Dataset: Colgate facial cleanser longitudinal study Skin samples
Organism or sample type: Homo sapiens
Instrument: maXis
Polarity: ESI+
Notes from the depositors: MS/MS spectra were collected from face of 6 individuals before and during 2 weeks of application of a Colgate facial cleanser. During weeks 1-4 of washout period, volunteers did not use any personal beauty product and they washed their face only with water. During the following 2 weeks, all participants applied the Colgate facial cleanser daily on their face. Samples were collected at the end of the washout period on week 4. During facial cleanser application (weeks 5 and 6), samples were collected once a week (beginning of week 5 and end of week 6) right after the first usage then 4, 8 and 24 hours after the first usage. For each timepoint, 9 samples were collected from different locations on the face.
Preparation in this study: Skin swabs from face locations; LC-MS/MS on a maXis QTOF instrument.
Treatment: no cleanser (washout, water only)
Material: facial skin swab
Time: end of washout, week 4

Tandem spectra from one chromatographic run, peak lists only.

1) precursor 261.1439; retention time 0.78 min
(120.981 | 143)
(132.104 | 1000)
(142.130 | 131)
(143.109 | 283)
(181.084 | 117)
(196.879 | 209)
(197.128 | 317)
(200.107 | 74)
(204.009 | 186)
(205.223 | 51)
(218.133 | 94)
(225.062 | 63)
(225.121 | 120)
(242.089 | 183)
(242.756 | 123)
(243.137 | 751)
(246.090 | 157)
(252.147 | 51)

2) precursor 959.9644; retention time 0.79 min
(234.920 | 153)
(250.913 | 112)
(316.124 | 164)
(410.075 | 133)
(425.907 | 138)
(426.199 | 124)
(439.996 | 156)
(451.912 | 101)
(453.975 | 81)
(588.851 | 72)
(603.953 | 158)
(694.945 | 167)
(720.117 | 92)
(825.998 | 124)
(922.022 | 147)
(956.459 | 118)
(957.988 | 216)
(959.968 | 1000)

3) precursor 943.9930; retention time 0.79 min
(175.204 | 26)
(225.756 | 22)
(295.106 | 40)
(303.334 | 22)
(342.067 | 51)
(361.038 | 22)
(361.122 | 51)
(382.799 | 22)
(482.820 | 67)
(483.025 | 37)
(527.156 | 48)
(613.420 | 62)
(643.292 | 22)
(812.830 | 49)
(829.737 | 47)
(885.964 | 22)
(901.635 | 35)
(943.997 | 1000)

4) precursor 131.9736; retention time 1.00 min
(86.098 | 1000)
(113.963 | 711)
(115.081 | 275)
(131.974 | 531)

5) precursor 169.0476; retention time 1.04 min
(123.115 | 209)
(123.963 | 216)
(127.033 | 178)
(141.960 | 43)
(141.977 | 142)
(146.959 | 139)
(152.035 | 276)
(169.046 | 1000)

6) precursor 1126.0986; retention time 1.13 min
(188.069 | 245)
(205.097 | 1000)
(206.101 | 128)
(922.004 | 198)
(923.006 | 50)

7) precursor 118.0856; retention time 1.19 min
(100.037 | 194)
(118.085 | 1000)

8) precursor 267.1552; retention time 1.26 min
(96.050 | 173)
(117.053 | 140)
(120.079 | 151)
(164.977 | 89)
(166.086 | 133)
(169.039 | 171)
(179.177 | 135)
(190.087 | 176)
(207.206 | 102)
(225.987 | 122)
(236.021 | 156)
(237.221 | 99)
(243.018 | 163)
(245.960 | 117)
(249.083 | 128)
(249.148 | 120)
(251.131 | 133)
(267.155 | 1000)

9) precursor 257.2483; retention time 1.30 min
(100.999 | 174)
(103.074 | 136)
(163.072 | 120)
(195.110 | 91)
(196.108 | 160)
(197.082 | 139)
(239.150 | 235)
(257.250 | 1000)

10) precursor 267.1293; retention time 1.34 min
(105.072 | 676)
(150.101 | 254)
(166.055 | 1000)
(166.090 | 986)
(170.026 | 760)
(183.094 | 676)
(192.917 | 859)
(209.006 | 254)
(219.198 | 564)
(230.776 | 254)
(231.128 | 577)
(237.949 | 634)
(244.911 | 620)
(249.085 | 605)
(249.145 | 521)
(251.087 | 690)

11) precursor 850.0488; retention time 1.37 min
(193.092 | 40)
(250.921 | 48)
(256.963 | 60)
(266.919 | 53)
(297.138 | 45)
(299.931 | 66)
(342.922 | 48)
(349.947 | 50)
(359.941 | 49)
(381.943 | 40)
(401.945 | 50)
(439.981 | 62)
(563.973 | 90)
(635.966 | 40)
(676.001 | 64)
(808.004 | 1000)
(808.993 | 170)
(850.041 | 288)

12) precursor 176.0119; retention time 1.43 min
(115.086 | 200)
(116.979 | 298)
(135.948 | 307)
(158.009 | 219)
(176.011 | 1000)

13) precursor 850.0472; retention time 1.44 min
(177.983 | 43)
(227.923 | 40)
(235.985 | 41)
(245.933 | 58)
(299.926 | 52)
(319.936 | 71)
(563.955 | 40)
(655.972 | 51)
(675.982 | 105)
(808.004 | 1000)
(809.009 | 140)
(850.052 | 572)

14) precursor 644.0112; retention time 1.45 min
(283.077 | 201)
(303.075 | 136)
(327.155 | 140)
(340.211 | 97)
(342.162 | 172)
(343.983 | 179)
(346.097 | 190)
(365.125 | 147)
(403.454 | 208)
(405.279 | 118)
(408.322 | 65)
(428.064 | 161)
(450.856 | 237)
(486.927 | 140)
(510.485 | 65)
(526.166 | 136)
(576.696 | 122)
(644.010 | 1000)

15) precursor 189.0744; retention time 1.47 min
(92.059 | 891)
(98.978 | 1000)
(144.083 | 869)
(146.066 | 500)
(148.954 | 630)
(165.116 | 761)
(170.064 | 413)
(173.081 | 902)
(189.072 | 782)

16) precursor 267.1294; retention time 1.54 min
(91.056 | 643)
(97.969 | 592)
(159.090 | 582)
(178.060 | 490)
(202.065 | 357)
(207.107 | 296)
(209.068 | 367)
(231.209 | 755)
(244.913 | 1000)
(249.034 | 367)
(249.152 | 633)
(265.139 | 724)

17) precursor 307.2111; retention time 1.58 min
(111.053 | 94)
(121.019 | 114)
(145.053 | 86)
(153.003 | 180)
(155.024 | 123)
(171.015 | 156)
(172.017 | 136)
(185.077 | 121)
(191.108 | 89)
(212.861 | 145)
(223.119 | 101)
(239.109 | 175)
(240.112 | 126)
(272.165 | 96)
(289.196 | 91)
(290.014 | 91)
(305.159 | 99)
(307.214 | 1000)

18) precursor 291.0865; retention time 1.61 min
(123.042 | 451)
(139.038 | 1000)
(159.076 | 207)
(165.056 | 149)
(166.054 | 232)
(175.026 | 159)
(179.069 | 171)
(182.028 | 119)
(188.079 | 244)
(205.018 | 183)
(232.992 | 149)
(242.954 | 204)
(247.108 | 122)
(251.113 | 238)
(265.081 | 128)
(268.990 | 125)
(273.147 | 171)
(291.082 | 878)

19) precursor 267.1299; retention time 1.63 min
(97.026 | 108)
(155.113 | 137)
(155.819 | 37)
(165.129 | 121)
(207.112 | 108)
(230.033 | 106)
(251.089 | 106)
(265.137 | 115)
(265.173 | 141)
(265.242 | 117)
(267.130 | 1000)

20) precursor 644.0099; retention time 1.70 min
(98.079 | 61)
(107.981 | 61)
(181.045 | 288)
(223.104 | 173)
(225.102 | 153)
(260.054 | 136)
(261.141 | 122)
(265.136 | 102)
(278.035 | 153)
(365.137 | 217)
(368.995 | 180)
(471.089 | 159)
(480.017 | 64)
(491.043 | 115)
(589.212 | 149)
(604.034 | 146)
(619.439 | 136)
(644.006 | 1000)

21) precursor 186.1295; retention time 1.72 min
(121.097 | 295)
(145.100 | 70)
(161.978 | 425)
(163.115 | 1000)
(167.106 | 316)
(168.106 | 168)
(181.123 | 326)
(181.950 | 383)
(186.131 | 232)

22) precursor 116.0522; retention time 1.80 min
(97.967 | 206)
(99.083 | 220)
(116.053 | 1000)

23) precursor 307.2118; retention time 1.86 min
(127.037 | 74)
(171.015 | 206)
(173.011 | 112)
(173.117 | 69)
(203.112 | 70)
(211.030 | 65)
(224.097 | 59)
(224.120 | 59)
(239.107 | 108)
(240.116 | 97)
(263.165 | 67)
(268.081 | 66)
(276.124 | 96)
(279.085 | 71)
(282.995 | 92)
(288.138 | 80)
(305.155 | 341)
(307.212 | 1000)

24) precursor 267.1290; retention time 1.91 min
(120.080 | 86)
(135.050 | 62)
(153.054 | 64)
(160.992 | 39)
(162.054 | 47)
(165.055 | 94)
(175.077 | 64)
(185.090 | 65)
(204.817 | 41)
(204.933 | 59)
(231.051 | 91)
(232.137 | 59)
(237.023 | 49)
(248.051 | 51)
(250.187 | 69)
(251.129 | 92)
(251.185 | 84)
(267.126 | 1000)

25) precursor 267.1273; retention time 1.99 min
(111.077 | 86)
(123.048 | 85)
(153.065 | 88)
(155.046 | 89)
(167.083 | 76)
(190.094 | 78)
(209.113 | 68)
(217.094 | 57)
(221.121 | 57)
(227.093 | 63)
(227.961 | 34)
(243.090 | 70)
(248.105 | 76)
(248.125 | 80)
(249.155 | 34)
(253.969 | 89)
(265.148 | 197)
(267.126 | 1000)

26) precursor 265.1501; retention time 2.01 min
(120.082 | 420)
(121.061 | 174)
(143.105 | 125)
(165.050 | 96)
(165.092 | 96)
(171.019 | 56)
(173.092 | 84)
(178.086 | 88)
(219.135 | 138)
(220.917 | 42)
(221.087 | 184)
(229.073 | 61)
(235.144 | 107)
(247.065 | 138)
(247.135 | 138)
(248.143 | 94)
(249.088 | 77)
(265.149 | 1000)

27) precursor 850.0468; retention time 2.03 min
(165.051 | 46)
(299.929 | 73)
(350.014 | 43)
(411.948 | 42)
(419.982 | 48)
(431.943 | 40)
(451.945 | 46)
(563.964 | 77)
(675.988 | 187)
(808.001 | 1000)
(809.008 | 143)
(850.047 | 514)

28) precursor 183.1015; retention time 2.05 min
(93.071 | 112)
(97.970 | 234)
(113.964 | 182)
(123.083 | 135)
(124.075 | 111)
(125.054 | 107)
(131.969 | 152)
(135.897 | 30)
(137.094 | 119)
(141.956 | 168)
(155.101 | 91)
(156.090 | 30)
(159.970 | 610)
(165.092 | 213)
(167.106 | 111)
(177.980 | 226)
(183.103 | 1000)

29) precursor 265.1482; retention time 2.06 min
(125.003 | 122)
(135.077 | 112)
(145.097 | 126)
(151.037 | 82)
(157.102 | 120)
(159.079 | 106)
(159.119 | 92)
(161.100 | 109)
(167.066 | 79)
(169.081 | 106)
(171.023 | 103)
(179.951 | 77)
(201.136 | 136)
(203.101 | 90)
(205.091 | 103)
(247.131 | 125)
(248.142 | 104)
(265.144 | 1000)

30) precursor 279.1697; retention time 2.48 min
(86.094 | 305)
(97.025 | 224)
(113.069 | 213)
(120.079 | 735)
(128.069 | 195)
(149.020 | 500)
(166.091 | 357)
(167.090 | 379)
(183.109 | 320)
(185.087 | 246)
(215.110 | 202)
(217.116 | 195)
(225.153 | 272)
(234.141 | 312)
(243.170 | 584)
(263.093 | 287)
(277.088 | 257)
(279.174 | 1000)

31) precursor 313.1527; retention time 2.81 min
(120.075 | 440)
(151.033 | 592)
(154.086 | 281)
(181.082 | 310)
(185.143 | 292)
(191.095 | 318)
(225.092 | 458)
(231.102 | 271)
(232.088 | 292)
(237.090 | 476)
(269.133 | 328)
(270.175 | 310)
(293.171 | 296)
(295.077 | 1000)
(295.133 | 310)
(296.178 | 429)
(297.182 | 386)
(311.143 | 599)

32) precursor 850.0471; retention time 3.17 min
(165.089 | 100)
(181.048 | 126)
(297.931 | 79)
(299.932 | 150)
(328.964 | 73)
(353.102 | 81)
(359.936 | 74)
(400.197 | 99)
(408.217 | 74)
(449.278 | 69)
(481.984 | 71)
(523.663 | 91)
(535.223 | 86)
(675.978 | 261)
(808.002 | 1000)
(809.003 | 210)
(810.009 | 83)
(850.035 | 321)

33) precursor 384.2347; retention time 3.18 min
(105.056 | 11)
(115.074 | 12)
(125.092 | 10)
(133.090 | 11)
(162.068 | 11)
(190.114 | 10)
(198.129 | 10)
(226.107 | 10)
(251.090 | 10)
(252.125 | 19)
(309.202 | 63)
(311.170 | 11)
(328.213 | 14)
(340.092 | 10)
(365.187 | 11)
(366.224 | 12)
(382.219 | 221)
(384.234 | 1000)

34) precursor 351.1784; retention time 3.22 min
(100.072 | 107)
(101.057 | 114)
(115.042 | 112)
(139.043 | 85)
(153.087 | 133)
(161.057 | 86)
(163.118 | 78)
(177.102 | 85)
(181.140 | 77)
(182.085 | 76)
(209.088 | 99)
(217.091 | 77)
(223.131 | 117)
(255.926 | 82)
(293.177 | 128)
(335.224 | 91)
(349.160 | 191)
(351.180 | 1000)

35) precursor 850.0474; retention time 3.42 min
(185.132 | 47)
(232.915 | 66)
(254.967 | 43)
(351.211 | 43)
(365.151 | 48)
(451.962 | 75)
(490.304 | 42)
(525.091 | 40)
(543.963 | 43)
(563.963 | 83)
(627.966 | 41)
(655.993 | 75)
(675.990 | 155)
(807.997 | 1000)
(808.998 | 200)
(850.055 | 354)

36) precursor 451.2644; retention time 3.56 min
(181.053 | 53)
(204.149 | 58)
(207.145 | 47)
(225.135 | 51)
(231.135 | 91)
(267.157 | 53)
(271.126 | 65)
(284.125 | 46)
(293.182 | 54)
(351.182 | 54)
(387.130 | 53)
(393.228 | 65)
(395.288 | 56)
(405.211 | 45)
(433.252 | 59)
(449.220 | 143)
(449.254 | 175)
(451.264 | 1000)

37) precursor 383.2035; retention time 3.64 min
(99.052 | 114)
(123.038 | 161)
(124.049 | 113)
(125.063 | 80)
(167.074 | 92)
(183.104 | 95)
(222.090 | 76)
(223.088 | 92)
(225.109 | 105)
(251.130 | 140)
(311.153 | 79)
(323.184 | 97)
(331.208 | 95)
(347.125 | 105)
(348.185 | 107)
(363.222 | 109)
(381.190 | 335)
(383.202 | 1000)

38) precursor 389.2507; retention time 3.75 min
(104.101 | 28)
(181.046 | 43)
(226.155 | 26)
(260.147 | 55)
(277.209 | 43)
(279.236 | 33)
(293.188 | 28)
(335.221 | 50)
(336.245 | 28)
(342.244 | 35)
(351.125 | 25)
(354.265 | 94)
(358.146 | 30)
(370.142 | 42)
(372.266 | 38)
(387.182 | 40)
(387.234 | 41)
(389.252 | 1000)

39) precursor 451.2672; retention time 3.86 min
(93.027 | 59)
(109.028 | 61)
(109.104 | 64)
(111.077 | 63)
(197.102 | 58)
(227.157 | 58)
(251.121 | 62)
(265.144 | 68)
(279.141 | 79)
(333.217 | 58)
(336.191 | 109)
(398.221 | 68)
(408.227 | 65)
(415.217 | 58)
(431.221 | 76)
(433.256 | 91)
(449.252 | 338)
(451.266 | 1000)

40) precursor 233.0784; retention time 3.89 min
(138.131 | 25)
(149.098 | 86)
(169.144 | 85)
(175.086 | 72)
(191.023 | 37)
(193.158 | 64)
(197.011 | 87)
(215.126 | 78)
(215.147 | 59)
(217.152 | 131)
(231.083 | 60)
(233.075 | 1000)

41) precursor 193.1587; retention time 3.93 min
(93.069 | 300)
(119.093 | 251)
(133.104 | 612)
(135.047 | 256)
(135.117 | 648)
(161.064 | 366)
(175.077 | 167)
(175.151 | 1000)
(176.151 | 264)

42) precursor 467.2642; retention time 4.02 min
(121.040 | 135)
(133.104 | 47)
(167.112 | 54)
(241.117 | 44)
(251.124 | 536)
(252.131 | 79)
(265.136 | 46)
(293.136 | 78)
(351.185 | 98)
(407.246 | 41)
(422.291 | 41)
(447.284 | 41)
(449.260 | 201)
(450.245 | 61)
(450.286 | 77)
(465.234 | 139)
(465.269 | 162)
(467.269 | 1000)

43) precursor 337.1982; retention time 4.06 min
(107.079 | 117)
(117.054 | 96)
(148.118 | 85)
(187.146 | 85)
(209.108 | 89)
(252.092 | 120)
(253.097 | 107)
(279.160 | 118)
(279.198 | 136)
(311.051 | 155)
(311.266 | 88)
(318.230 | 97)
(319.165 | 133)
(319.204 | 109)
(321.144 | 102)
(335.177 | 227)
(335.216 | 270)
(337.194 | 1000)

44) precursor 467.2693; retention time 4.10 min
(111.067 | 46)
(125.094 | 81)
(139.113 | 61)
(157.117 | 50)
(168.125 | 60)
(193.120 | 58)
(209.115 | 54)
(233.112 | 46)
(251.123 | 190)
(265.088 | 47)
(271.095 | 48)
(293.146 | 93)
(447.242 | 64)
(449.265 | 260)
(450.263 | 101)
(465.234 | 101)
(465.283 | 192)
(467.272 | 1000)

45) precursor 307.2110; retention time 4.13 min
(123.122 | 91)
(139.018 | 177)
(153.002 | 147)
(171.008 | 306)
(175.997 | 104)
(183.044 | 153)
(191.106 | 192)
(205.124 | 111)
(223.122 | 145)
(224.121 | 119)
(229.186 | 117)
(234.193 | 136)
(263.211 | 94)
(273.164 | 94)
(289.182 | 128)
(305.175 | 83)
(305.205 | 119)
(307.213 | 1000)

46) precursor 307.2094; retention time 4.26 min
(132.045 | 253)
(137.006 | 258)
(137.057 | 232)
(137.096 | 168)
(153.006 | 176)
(156.086 | 174)
(164.143 | 168)
(171.015 | 563)
(181.081 | 171)
(203.110 | 182)
(205.122 | 179)
(211.111 | 205)
(223.120 | 284)
(225.127 | 218)
(240.104 | 171)
(285.071 | 174)
(305.132 | 242)
(307.210 | 1000)

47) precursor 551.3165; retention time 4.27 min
(123.032 | 163)
(167.069 | 226)
(183.060 | 221)
(184.075 | 287)
(207.068 | 270)
(212.102 | 194)
(285.188 | 150)
(321.951 | 154)
(335.177 | 331)
(363.184 | 167)
(377.194 | 196)
(391.207 | 154)
(393.188 | 163)
(451.225 | 209)
(549.231 | 158)
(549.303 | 698)
(549.374 | 397)
(551.318 | 1000)

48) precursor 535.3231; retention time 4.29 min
(145.095 | 71)
(163.073 | 77)
(181.052 | 70)
(182.046 | 71)
(247.100 | 104)
(314.121 | 84)
(317.212 | 70)
(319.179 | 70)
(347.205 | 83)
(365.232 | 79)
(405.233 | 98)
(417.222 | 70)
(421.262 | 81)
(435.271 | 77)
(461.254 | 78)
(479.284 | 91)
(533.317 | 295)
(535.319 | 1000)

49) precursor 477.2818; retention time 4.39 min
(149.121 | 171)
(167.102 | 141)
(187.111 | 140)
(211.129 | 205)
(221.077 | 130)
(248.161 | 132)
(274.163 | 134)
(300.960 | 141)
(311.129 | 202)
(315.170 | 211)
(317.211 | 149)
(321.129 | 145)
(411.161 | 134)
(459.248 | 130)
(461.321 | 134)
(474.318 | 161)
(475.267 | 1000)
(477.284 | 998)

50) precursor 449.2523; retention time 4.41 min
(124.091 | 126)
(167.105 | 104)
(185.078 | 140)
(192.086 | 114)
(193.120 | 157)
(203.111 | 108)
(223.099 | 119)
(235.128 | 104)
(251.127 | 192)
(285.126 | 107)
(309.130 | 98)
(319.281 | 123)
(351.215 | 159)
(377.202 | 110)
(447.198 | 177)
(447.233 | 163)
(447.266 | 256)
(449.253 | 1000)

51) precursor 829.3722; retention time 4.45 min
(145.050 | 97)
(177.041 | 86)
(235.102 | 61)
(243.051 | 905)
(244.053 | 155)
(250.109 | 61)
(252.035 | 72)
(253.074 | 82)
(255.230 | 214)
(256.130 | 70)
(256.238 | 90)
(267.127 | 61)
(377.073 | 1000)
(377.152 | 65)
(378.076 | 292)
(395.080 | 266)
(539.124 | 87)
(557.130 | 289)

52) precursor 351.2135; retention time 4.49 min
(119.089 | 105)
(133.104 | 163)
(161.093 | 66)
(224.132 | 63)
(229.159 | 66)
(254.138 | 59)
(254.185 | 94)
(275.207 | 64)
(277.263 | 82)
(284.172 | 69)
(293.140 | 73)
(293.219 | 71)
(333.178 | 72)
(333.242 | 66)
(334.213 | 136)
(349.195 | 328)
(349.259 | 68)
(351.211 | 1000)

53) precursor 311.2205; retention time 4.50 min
(101.055 | 690)
(109.102 | 504)
(131.086 | 593)
(159.122 | 637)
(169.058 | 725)
(185.026 | 557)
(197.133 | 575)
(203.079 | 743)
(211.134 | 531)
(219.140 | 619)
(238.241 | 566)
(273.178 | 531)
(275.191 | 1000)
(276.202 | 734)
(291.199 | 593)
(293.174 | 893)
(293.214 | 672)
(309.209 | 840)

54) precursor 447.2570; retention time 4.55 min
(97.065 | 457)
(119.084 | 366)
(121.105 | 377)
(159.117 | 383)
(187.079 | 417)
(188.118 | 417)
(203.132 | 594)
(211.159 | 549)
(233.193 | 394)
(245.134 | 394)
(257.083 | 360)
(307.207 | 366)
(357.253 | 394)
(391.227 | 1000)
(413.187 | 394)
(428.226 | 371)
(429.247 | 623)
(445.226 | 480)

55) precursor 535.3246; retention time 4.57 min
(111.080 | 109)
(175.105 | 116)
(183.031 | 138)
(189.129 | 109)
(196.102 | 138)
(229.163 | 124)
(242.150 | 120)
(249.151 | 209)
(251.134 | 124)
(252.132 | 155)
(293.171 | 117)
(395.236 | 162)
(475.263 | 171)
(477.275 | 163)
(501.350 | 113)
(533.297 | 459)
(533.349 | 224)
(535.324 | 1000)

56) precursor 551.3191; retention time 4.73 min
(100.050 | 100)
(131.975 | 116)
(220.129 | 111)
(233.114 | 221)
(239.091 | 108)
(251.128 | 329)
(253.151 | 104)
(267.158 | 168)
(279.165 | 101)
(293.176 | 134)
(311.202 | 104)
(367.175 | 114)
(466.198 | 118)
(526.988 | 144)
(535.336 | 101)
(549.302 | 441)
(549.372 | 322)
(551.320 | 1000)

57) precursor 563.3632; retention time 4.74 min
(111.078 | 207)
(125.102 | 188)
(152.069 | 174)
(175.123 | 192)
(181.047 | 266)
(185.082 | 165)
(208.034 | 167)
(251.126 | 289)
(270.127 | 167)
(286.182 | 182)
(291.130 | 163)
(314.188 | 274)
(371.148 | 188)
(377.230 | 220)
(421.261 | 182)
(447.271 | 249)
(560.355 | 174)
(561.337 | 1000)

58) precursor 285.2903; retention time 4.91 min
(83.086 | 78)
(121.104 | 84)
(141.132 | 43)
(181.149 | 51)
(183.194 | 66)
(224.146 | 45)
(234.054 | 60)
(240.228 | 1000)
(240.263 | 56)
(241.231 | 81)
(243.224 | 48)
(255.095 | 41)
(255.225 | 48)
(265.187 | 46)
(267.201 | 49)
(268.043 | 45)

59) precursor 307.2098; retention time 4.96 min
(115.076 | 98)
(117.093 | 125)
(121.011 | 196)
(135.120 | 147)
(153.124 | 103)
(163.116 | 100)
(167.070 | 98)
(171.008 | 245)
(179.100 | 93)
(187.108 | 106)
(205.115 | 98)
(223.124 | 201)
(239.111 | 114)
(247.220 | 93)
(289.181 | 167)
(291.204 | 139)
(305.149 | 145)
(307.213 | 1000)

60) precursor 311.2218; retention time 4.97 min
(93.072 | 290)
(123.077 | 290)
(123.116 | 359)
(173.102 | 392)
(189.109 | 295)
(189.128 | 277)
(192.150 | 373)
(225.157 | 295)
(248.202 | 539)
(258.188 | 304)
(271.252 | 295)
(275.206 | 1000)
(276.204 | 383)
(293.206 | 378)
(294.212 | 456)
(305.133 | 300)
(306.933 | 309)
(309.210 | 489)
